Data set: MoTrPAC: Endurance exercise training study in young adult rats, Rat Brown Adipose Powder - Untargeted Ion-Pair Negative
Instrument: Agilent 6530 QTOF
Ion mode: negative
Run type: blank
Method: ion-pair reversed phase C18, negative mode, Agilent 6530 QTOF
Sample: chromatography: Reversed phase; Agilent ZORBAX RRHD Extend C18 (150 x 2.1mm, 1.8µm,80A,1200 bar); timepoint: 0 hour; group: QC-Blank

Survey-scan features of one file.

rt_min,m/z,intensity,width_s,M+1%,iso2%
13.57,1080.951,1.4e3,32,-,-
13.57,60.461,1.4e3,4,-,-
13.59,809.049,3.6e3,25,-,-
13.59,690.039,3.1e3,14,-,-
13.59,748.045,2.6e3,46,-,-
13.59,812.039,2.0e3,7,-,-
13.59,891.066,1.9e3,10,-,-
13.59,1039.230,1.8e3,14,-,-
13.59,59.597,1.7e3,8,-,-
13.59,921.058,1.5e3,32,-,-
13.59,461.002,1.5e3,13,-,-
13.61,667.034,4.1e3,42,-,-
13.61,613.022,3.9e3,19,-,-
13.61,658.040,2.7e3,28,-,-
13.61,497.007,2.5e3,7,-,-
13.61,778.045,2.3e3,44,-,-
13.61,820.055,2.3e3,35,-,-
13.61,838.057,2.2e3,22,-,-
13.61,887.062,2.1e3,22,-,-
13.61,830.057,1.8e3,32,-,-
13.61,696.380,1.8e3,4,-,-
13.61,832.061,1.8e3,19,-,-
13.61,889.065,1.7e3,18,-,-
13.61,447.134,1.5e3,8,-,-
13.62,653.023,4.0e3,23,-,-
13.62,601.021,4.0e3,11,-,-
13.62,764.044,3.0e3,31,-,-
13.62,507.009,2.5e3,14,-,-
13.62,664.354,2.3e3,7,-,-
13.62,618.017,2.3e3,18,-,-
13.62,495.004,2.2e3,6,-,-
13.62,824.059,2.2e3,7,-,-
13.62,750.054,2.2e3,7,-,-
13.62,822.056,2.1e3,24,-,-
13.62,867.066,2.1e3,19,-,-
13.62,566.015,1.7e3,7,-,-
13.62,1066.943,1.5e3,15,-,-
13.62,564.027,1.4e3,7,-,-
13.62,874.060,1.4e3,32,-,-
13.62,578.016,1.3e3,7,-,-
